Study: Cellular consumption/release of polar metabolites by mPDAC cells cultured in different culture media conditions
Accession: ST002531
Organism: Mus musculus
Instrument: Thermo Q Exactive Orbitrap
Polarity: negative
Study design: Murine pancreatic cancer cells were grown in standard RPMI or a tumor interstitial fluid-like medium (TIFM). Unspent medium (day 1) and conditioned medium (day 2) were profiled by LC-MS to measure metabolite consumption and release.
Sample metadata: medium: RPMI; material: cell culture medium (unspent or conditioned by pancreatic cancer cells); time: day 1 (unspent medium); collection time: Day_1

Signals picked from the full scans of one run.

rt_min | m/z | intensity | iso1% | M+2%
5.79 | 338.125 | 1.8e4 | - | -
5.81 | 232.926 | 1.5e5 | - | -
5.81 | 192.913 | 1.4e5 | - | -
5.81 | 254.884 | 1.2e5 | - | -
5.81 | 131.037 | 1.1e5 | - | -
5.81 | 210.933 | 3.9e4 | - | -
5.81 | 332.014 | 3.4e4 | - | -
5.81 | 163.064 | 3.2e4 | - | -
5.81 | 428.841 | 2.4e4 | - | -
5.81 | 314.125 | 2.2e4 | - | -
5.81 | 158.047 | 2.1e4 | - | -
5.81 | 83.037 | 1.8e4 | - | -
5.81 | 256.881 | 1.8e4 | - | -
5.81 | 138.041 | 1.7e4 | - | -
5.81 | 204.915 | 1.7e4 | - | -
5.83 | 466.109 | 1.5e5 | - | -
5.83 | 411.093 | 1.1e5 | - | -
5.83 | 277.966 | 5.0e4 | - | -
5.83 | 106.051 | 3.9e4 | - | -
5.83 | 396.117 | 2.7e4 | - | -
5.83 | 237.952 | 1.8e4 | - | -
5.85 | 517.041 | 7.4e4 | - | -
5.85 | 337.031 | 5.3e4 | - | -
5.85 | 320.898 | 3.9e4 | - | -
5.85 | 196.912 | 3.8e4 | - | -
5.85 | 78.919 | 3.2e4 | - | -
5.85 | 314.015 | 2.9e4 | - | -
5.85 | 332.862 | 2.1e4 | - | -
5.85 | 474.846 | 2.0e4 | - | -
5.85 | 335.055 | 2.0e4 | - | -
5.85 | 94.990 | 1.8e4 | - | -
5.87 | 174.956 | 8.9e4 | - | -
5.87 | 270.891 | 4.3e4 | - | -
5.87 | 159.527 | 3.7e4 | - | -
5.87 | 140.920 | 2.4e4 | - | -
5.87 | 553.862 | 2.1e4 | - | -
5.87 | 171.536 | 2.0e4 | - | -
5.87 | 352.861 | 2.0e4 | - | -
5.87 | 294.148 | 1.9e4 | - | -
5.87 | 370.871 | 1.9e4 | - | -
5.89 | 76.971 | 1.5e5 | - | -
5.89 | 173.959 | 1.3e5 | 21 | -
5.89 | 274.882 | 6.2e4 | - | -
5.89 | 188.094 | 4.9e4 | - | -
5.89 | 202.024 | 2.4e4 | - | -
5.89 | 242.105 | 2.1e4 | - | -
5.91 | 196.905 | 1.1e5 | - | -
5.91 | 154.949 | 9.8e4 | - | -
5.91 | 135.946 | 7.5e4 | - | -
5.91 | 485.137 | 3.5e4 | - | -
5.91 | 518.043 | 2.5e4 | - | -
5.91 | 170.084 | 2.1e4 | - | -
5.91 | 104.004 | 2.0e4 | - | -
5.91 | 159.467 | 1.8e4 | - | -
5.93 | 137.988 | 2.8e4 | - | -
5.93 | 194.898 | 1.8e4 | - | -
5.93 | 286.914 | 1.7e4 | - | -
5.95 | 310.904 | 6.4e4 | - | -
5.95 | 162.031 | 3.2e4 | - | -
5.95 | 311.904 | 1.9e4 | - | -
5.95 | 544.085 | 1.9e4 | - | -
5.95 | 255.883 | 1.8e4 | - | -
5.99 | 233.926 | 2.6e4 | - | -
5.99 | 292.893 | 2.5e4 | - | -
5.99 | 114.020 | 2.2e4 | - | -
5.99 | 125.385 | 2.1e4 | - | -
5.99 | 70.416 | 2.1e4 | - | -
5.99 | 106.004 | 1.9e4 | - | -
5.99 | 95.986 | 1.7e4 | - | -
6.01 | 94.978 | 4.8e4 | - | -
6.01 | 412.094 | 2.5e4 | - | -
6.01 | 135.062 | 2.3e4 | - | -
6.03 | 156.965 | 1.3e5 | - | -
6.03 | 447.954 | 4.6e4 | - | -
6.03 | 272.991 | 4.5e4 | - | -
6.03 | 382.033 | 3.8e4 | - | -
6.03 | 368.980 | 2.5e4 | - | -
6.03 | 113.025 | 2.2e4 | - | -
6.03 | 100.934 | 1.9e4 | - | -
6.05 | 369.976 | 1.2e5 | 16 | -
6.05 | 424.024 | 3.0e4 | - | -
6.05 | 160.063 | 2.7e4 | - | -
6.05 | 149.065 | 2.3e4 | - | -
6.07 | 103.016 | 6.2e4 | - | -
6.07 | 291.002 | 5.4e4 | - | -
6.07 | 351.965 | 3.4e4 | - | -
6.07 | 266.001 | 3.0e4 | - | -
6.07 | 230.014 | 2.0e4 | - | -
6.07 | 158.960 | 1.8e4 | - | -
6.09 | 291.998 | 2.0e5 | - | -
6.09 | 76.971 | 1.5e5 | - | -
6.09 | 273.987 | 1.4e5 | - | -
6.09 | 130.093 | 1.3e5 | - | -
6.09 | 166.083 | 7.0e4 | - | -
6.09 | 147.031 | 4.0e4 | - | -
6.09 | 391.079 | 2.1e4 | - | -
6.09 | 274.987 | 2.1e4 | - | -
6.09 | 469.732 | 1.8e4 | - | -
6.09 | 240.017 | 1.7e4 | - | -
6.11 | 227.034 | 9.5e4 | - | -
6.11 | 305.054 | 4.5e4 | - | -
6.11 | 130.067 | 4.3e4 | - | -
6.11 | 217.113 | 4.2e4 | - | -
6.11 | 292.998 | 3.1e4 | - | -
6.11 | 306.052 | 2.8e4 | - | -
6.11 | 350.360 | 2.6e4 | - | -
6.11 | 130.109 | 2.4e4 | - | -
6.11 | 199.093 | 2.3e4 | - | -
6.11 | 208.083 | 2.0e4 | - | -
6.11 | 138.020 | 1.9e4 | - | -
6.11 | 86.000 | 1.7e4 | - | -
6.13 | 130.083 | 1.8e5 | - | -
6.13 | 226.077 | 7.2e4 | - | -
6.13 | 130.081 | 6.9e4 | - | -
6.13 | 283.166 | 6.1e4 | - | -
6.13 | 130.097 | 5.1e4 | - | -
6.13 | 159.527 | 5.0e4 | - | -
6.13 | 195.068 | 4.9e4 | - | -
6.13 | 276.046 | 2.5e4 | - | -
6.13 | 156.068 | 2.2e4 | - | -
6.13 | 221.007 | 2.0e4 | - | -
6.13 | 92.471 | 1.8e4 | - | -
6.13 | 586.768 | 1.7e4 | - | -
6.15 | 92.031 | 1.4e5 | - | -
6.15 | 131.085 | 9.7e4 | - | -
6.15 | 244.966 | 3.6e4 | - | -
6.15 | 170.081 | 3.3e4 | - | -
6.15 | 162.961 | 3.1e4 | - | -
6.17 | 136.108 | 1.0e5 | - | -
6.17 | 214.020 | 7.9e4 | - | -
6.17 | 159.525 | 4.6e4 | - | -
6.17 | 424.049 | 4.2e4 | - | -
6.17 | 553.861 | 3.5e4 | - | -
6.17 | 213.024 | 2.9e4 | - | -
6.17 | 335.053 | 2.8e4 | - | -
6.17 | 116.036 | 2.2e4 | - | -
6.17 | 214.071 | 2.1e4 | - | -
6.17 | 523.366 | 2.1e4 | - | -
6.17 | 753.672 | 2.0e4 | - | -
6.17 | 256.744 | 1.9e4 | - | -
6.17 | 301.904 | 1.8e4 | - | -
6.17 | 119.312 | 1.7e4 | - | -
6.19 | 227.034 | 1.9e5 | - | -
6.19 | 192.061 | 1.3e5 | - | -
6.19 | 90.028 | 4.3e4 | - | -
6.19 | 523.374 | 2.9e4 | - | -
6.19 | 865.157 | 2.8e4 | - | -
6.19 | 189.057 | 2.7e4 | - | -
6.19 | 159.585 | 2.3e4 | - | -
6.19 | 195.013 | 2.2e4 | - | -
6.19 | 662.390 | 2.2e4 | - | -
6.19 | 350.364 | 2.1e4 | - | -
6.19 | 384.522 | 1.9e4 | - | -
6.19 | 92.471 | 1.8e4 | - | -
6.19 | 85.185 | 1.8e4 | - | -
6.21 | 136.042 | 1.5e5 | - | -
6.21 | 190.053 | 1.0e5 | - | -
6.21 | 300.122 | 6.5e4 | - | -
6.21 | 117.035 | 5.6e4 | - | -
6.21 | 115.004 | 4.0e4 | - | -
6.21 | 191.064 | 3.6e4 | - | -
6.21 | 865.190 | 2.6e4 | - | -
6.21 | 355.139 | 2.2e4 | - | -
6.21 | 133.056 | 2.1e4 | - | -
6.21 | 250.851 | 1.9e4 | - | -
6.21 | 506.354 | 1.8e4 | - | -
6.21 | 294.403 | 1.7e4 | - | -
6.23 | 118.032 | 1.9e5 | - | -
6.23 | 215.066 | 6.3e4 | - | -
6.23 | 329.117 | 4.4e4 | - | -
6.23 | 135.046 | 4.2e4 | - | -
6.23 | 85.013 | 4.0e4 | - | -
6.23 | 159.530 | 4.0e4 | - | -
6.23 | 130.107 | 3.2e4 | - | -
6.23 | 340.993 | 3.0e4 | - | -
6.23 | 281.251 | 2.1e4 | - | -
6.25 | 196.010 | 6.7e4 | - | -
6.25 | 90.019 | 5.1e4 | - | -
6.25 | 638.097 | 3.9e4 | - | -
6.25 | 166.995 | 2.3e4 | - | -
6.25 | 292.202 | 2.1e4 | - | -
6.27 | 662.405 | 2.3e4 | - | -
6.27 | 188.417 | 1.8e4 | - | -
6.29 | 92.048 | 4.9e4 | - | -
6.31 | 92.044 | 1.4e5 | - | -
6.31 | 237.959 | 6.9e4 | - | -
6.31 | 94.978 | 5.1e4 | - | -
6.31 | 147.964 | 2.5e4 | - | -
6.31 | 256.743 | 1.8e4 | - | -
6.33 | 237.952 | 1.9e5 | - | -
6.33 | 148.971 | 3.7e4 | - | -
6.33 | 150.922 | 3.4e4 | - | -
6.33 | 137.968 | 2.6e4 | - | -
6.33 | 231.945 | 2.2e4 | - | -
6.33 | 159.588 | 2.1e4 | - | -
6.33 | 145.972 | 2.0e4 | - | -
6.35 | 76.971 | 1.6e5 | - | -
6.35 | 92.044 | 1.1e5 | - | -
6.35 | 124.985 | 8.1e4 | - | -
6.35 | 101.982 | 5.9e4 | - | -
6.35 | 315.930 | 5.0e4 | - | -
6.35 | 243.901 | 4.5e4 | - | -
6.35 | 161.915 | 3.7e4 | - | -
6.35 | 343.901 | 2.7e4 | - | -
6.35 | 186.960 | 2.5e4 | - | -
6.35 | 335.032 | 2.5e4 | - | -
6.35 | 417.908 | 2.3e4 | - | -
6.35 | 245.897 | 2.0e4 | - | -
6.37 | 314.933 | 7.4e4 | - | -
6.37 | 170.041 | 7.1e4 | - | -
6.37 | 391.911 | 4.3e4 | - | -
6.37 | 233.976 | 2.5e4 | - | -
6.37 | 196.912 | 2.3e4 | - | -
6.37 | 553.823 | 2.2e4 | - | -
6.39 | 357.941 | 4.8e4 | - | -
6.39 | 338.933 | 1.9e4 | - | -
6.39 | 297.155 | 1.9e4 | - | -
6.41 | 277.966 | 6.3e4 | - | -
6.41 | 339.930 | 5.5e4 | 33 | -
6.41 | 207.947 | 3.8e4 | - | -
6.41 | 242.963 | 2.3e4 | - | -
6.41 | 421.879 | 2.0e4 | - | -
6.41 | 336.330 | 1.7e4 | - | -
6.43 | 94.984 | 4.6e4 | - | -
6.43 | 157.977 | 3.4e4 | - | -
6.43 | 424.017 | 3.0e4 | - | -
6.43 | 356.174 | 2.2e4 | - | -
6.43 | 146.974 | 1.8e4 | - | -
6.43 | 204.915 | 1.7e4 | - | -
6.43 | 123.006 | 1.7e4 | - | -
6.45 | 119.036 | 2.4e4 | - | -
6.45 | 91.023 | 1.7e4 | - | -
6.47 | 295.923 | 4.1e4 | - | -
6.47 | 139.977 | 2.7e4 | - | -
6.49 | 115.004 | 3.4e4 | - | -
6.49 | 188.976 | 1.9e4 | - | -
6.49 | 197.735 | 1.9e4 | - | -
6.51 | 130.069 | 2.5e4 | - | -
6.51 | 165.080 | 2.4e4 | - | -
6.51 | 865.180 | 2.3e4 | - | -
6.51 | 130.108 | 1.9e4 | - | -
6.55 | 130.083 | 1.7e5 | - | -
6.55 | 215.066 | 8.3e4 | - | -
6.55 | 130.075 | 4.9e4 | - | -
6.55 | 134.974 | 2.3e4 | - | -
6.55 | 275.937 | 2.3e4 | - | -
6.55 | 138.020 | 1.8e4 | - | -
6.59 | 131.085 | 7.0e4 | - | -
6.59 | 226.077 | 4.1e4 | - | -
6.59 | 113.025 | 2.2e4 | - | -
6.59 | 553.865 | 2.0e4 | - | -
6.61 | 214.071 | 2.4e4 | - | -
6.61 | 662.390 | 2.2e4 | - | -
6.61 | 170.081 | 2.1e4 | - | -
6.63 | 136.108 | 8.9e4 | - | -
6.63 | 91.041 | 2.7e4 | - | -
6.63 | 240.145 | 2.0e4 | - | -
6.65 | 334.060 | 1.3e5 | 13 | -
6.65 | 86.025 | 1.8e4 | - | -
6.65 | 177.042 | 1.7e4 | - | -
6.67 | 304.055 | 1.8e5 | 11 | -
6.67 | 76.971 | 1.5e5 | - | -
6.67 | 310.099 | 9.7e4 | - | -
6.67 | 355.046 | 3.7e4 | - | -
6.67 | 283.166 | 3.4e4 | - | -
6.67 | 139.026 | 3.2e4 | - | -
6.67 | 380.908 | 2.0e4 | - | -
6.67 | 91.032 | 1.9e4 | - | -
6.67 | 219.079 | 1.7e4 | - | -
6.69 | 166.083 | 7.0e4 | - | -
6.69 | 130.104 | 3.6e4 | - | -
6.69 | 424.013 | 3.0e4 | - | -
6.69 | 293.046 | 2.5e4 | - | -
6.69 | 104.004 | 2.5e4 | - | -
6.69 | 335.024 | 2.1e4 | - | -
6.71 | 139.020 | 1.0e5 | - | -
6.71 | 94.978 | 4.6e4 | - | -
6.71 | 333.038 | 2.6e4 | - | -
6.71 | 382.033 | 2.2e4 | - | -
6.71 | 194.941 | 2.0e4 | - | -
6.71 | 523.371 | 2.0e4 | - | -
6.71 | 199.955 | 1.8e4 | - | -
6.71 | 220.066 | 1.7e4 | - | -
6.73 | 270.066 | 3.3e4 | - | -
6.73 | 300.873 | 2.7e4 | - | -
6.73 | 115.004 | 2.6e4 | - | -
6.73 | 188.976 | 2.5e4 | - | -
6.73 | 230.014 | 2.1e4 | - | -
6.73 | 233.023 | 1.8e4 | - | -
6.73 | 112.041 | 1.7e4 | - | -
6.75 | 96.978 | 2.0e5 | - | -
6.75 | 126.906 | 1.3e5 | - | -
6.75 | 290.896 | 3.0e4 | - | -
6.75 | 398.876 | 2.0e4 | - | -
6.77 | 76.971 | 1.7e5 | - | -
6.77 | 242.963 | 1.9e4 | - | -
6.79 | 193.064 | 1.7e5 | - | -
6.79 | 86.000 | 3.2e4 | - | -
6.79 | 865.172 | 2.2e4 | - | -
6.79 | 140.920 | 2.1e4 | - | -
6.79 | 234.923 | 1.7e4 | - | -
6.81 | 128.031 | 5.6e4 | - | -
6.81 | 244.033 | 4.4e4 | - | -
6.81 | 210.933 | 2.7e4 | - | -
6.81 | 174.963 | 2.5e4 | - | -
6.81 | 115.922 | 2.1e4 | - | -
6.81 | 188.907 | 1.8e4 | - | -
6.81 | 250.038 | 1.7e4 | - | -
6.81 | 91.023 | 1.7e4 | - | -
6.83 | 399.989 | 4.6e4 | - | -
6.83 | 319.079 | 3.0e4 | - | -
6.83 | 148.051 | 2.3e4 | - | -
6.85 | 324.008 | 4.9e4 | - | -
6.85 | 90.972 | 1.9e4 | - | -
6.85 | 232.028 | 1.9e4 | - | -
6.85 | 145.052 | 1.9e4 | - | -
6.87 | 128.031 | 9.3e4 | - | -
6.87 | 96.986 | 4.9e4 | - | -
6.87 | 323.011 | 4.6e4 | - | -
6.87 | 148.039 | 4.4e4 | - | -
6.87 | 149.044 | 3.6e4 | - | -
6.87 | 638.087 | 3.5e4 | - | -
6.87 | 167.059 | 2.2e4 | - | -
6.87 | 137.987 | 1.9e4 | - | -
6.87 | 123.057 | 1.7e4 | - | -
6.89 | 128.031 | 8.3e4 | - | -
6.89 | 299.071 | 3.0e4 | - | -
6.89 | 100.041 | 2.3e4 | - | -
6.89 | 335.904 | 2.0e4 | - | -
6.89 | 281.251 | 1.9e4 | - | -
6.91 | 153.062 | 5.0e4 | - | -
6.91 | 94.984 | 4.4e4 | - | -
6.91 | 81.046 | 2.2e4 | - | -
6.93 | 76.971 | 1.2e5 | - | -
6.93 | 133.047 | 7.7e4 | - | -
6.93 | 377.051 | 5.4e4 | - | -
6.93 | 225.066 | 4.0e4 | - | -
6.93 | 188.038 | 3.3e4 | - | -
6.93 | 131.011 | 2.4e4 | - | -
6.93 | 239.061 | 2.0e4 | - | -
6.93 | 423.932 | 2.0e4 | - | -
6.93 | 352.861 | 2.0e4 | - | -
6.93 | 100.934 | 1.8e4 | - | -
6.95 | 191.032 | 2.2e4 | - | -
6.95 | 104.004 | 2.2e4 | - | -
6.95 | 523.369 | 2.0e4 | - | -
6.97 | 128.031 | 1.4e5 | - | -
6.97 | 133.048 | 9.2e4 | - | -
6.97 | 94.978 | 4.4e4 | - | -
6.97 | 304.087 | 2.5e4 | - | -
6.97 | 164.037 | 1.8e4 | - | -
7.01 | 138.971 | 2.9e4 | - | -
7.01 | 137.987 | 2.6e4 | - | -
7.07 | 128.031 | 2.1e5 | - | -
7.07 | 76.970 | 1.2e5 | - | -
7.07 | 270.891 | 3.4e4 | - | -
7.07 | 196.912 | 3.1e4 | - | -
7.07 | 164.985 | 2.6e4 | - | -
7.07 | 133.925 | 2.4e4 | - | -
7.07 | 662.392 | 2.3e4 | - | -
7.09 | 143.917 | 6.8e4 | - | -
7.09 | 133.066 | 3.8e4 | - | -
7.09 | 335.015 | 2.6e4 | - | -
7.09 | 137.025 | 2.6e4 | - | -
7.09 | 244.961 | 2.0e4 | - | -
7.09 | 330.864 | 1.9e4 | - | -
7.09 | 173.047 | 1.8e4 | - | -
7.09 | 261.000 | 1.8e4 | - | -
7.11 | 160.028 | 1.9e5 | - | -
7.11 | 381.977 | 2.6e4 | - | -
7.11 | 146.047 | 2.4e4 | - | -
7.11 | 190.011 | 2.3e4 | - | -
7.11 | 131.046 | 2.1e4 | - | -
7.13 | 227.962 | 7.6e4 | - | -
7.13 | 309.024 | 2.9e4 | - | -
7.13 | 384.524 | 1.8e4 | - | -
7.13 | 333.994 | 1.7e4 | - | -
7.15 | 128.043 | 8.0e4 | - | -
7.15 | 115.034 | 4.8e4 | - | -
7.15 | 155.011 | 2.7e4 | - | -
7.15 | 142.918 | 2.5e4 | - | -
7.15 | 261.093 | 2.4e4 | - | -
7.15 | 107.016 | 2.2e4 | - | -
7.17 | 303.003 | 1.8e5 | - | -
7.17 | 638.090 | 4.1e4 | - | -
7.17 | 361.970 | 3.7e4 | - | -
7.17 | 289.095 | 2.8e4 | - | -
7.17 | 523.376 | 2.6e4 | - | -
7.17 | 118.817 | 2.3e4 | - | -
7.17 | 159.465 | 2.0e4 | - | -
7.17 | 366.987 | 1.9e4 | - | -
7.17 | 469.730 | 1.9e4 | - | -
7.17 | 176.896 | 1.8e4 | - | -
7.19 | 128.032 | 2.2e5 | - | -
7.19 | 379.981 | 2.2e5 | 19 | -
7.19 | 224.025 | 8.3e4 | - | -
7.19 | 232.979 | 5.7e4 | - | -
7.19 | 159.521 | 4.9e4 | - | -
7.19 | 131.046 | 3.2e4 | - | -
7.19 | 230.968 | 3.0e4 | - | -
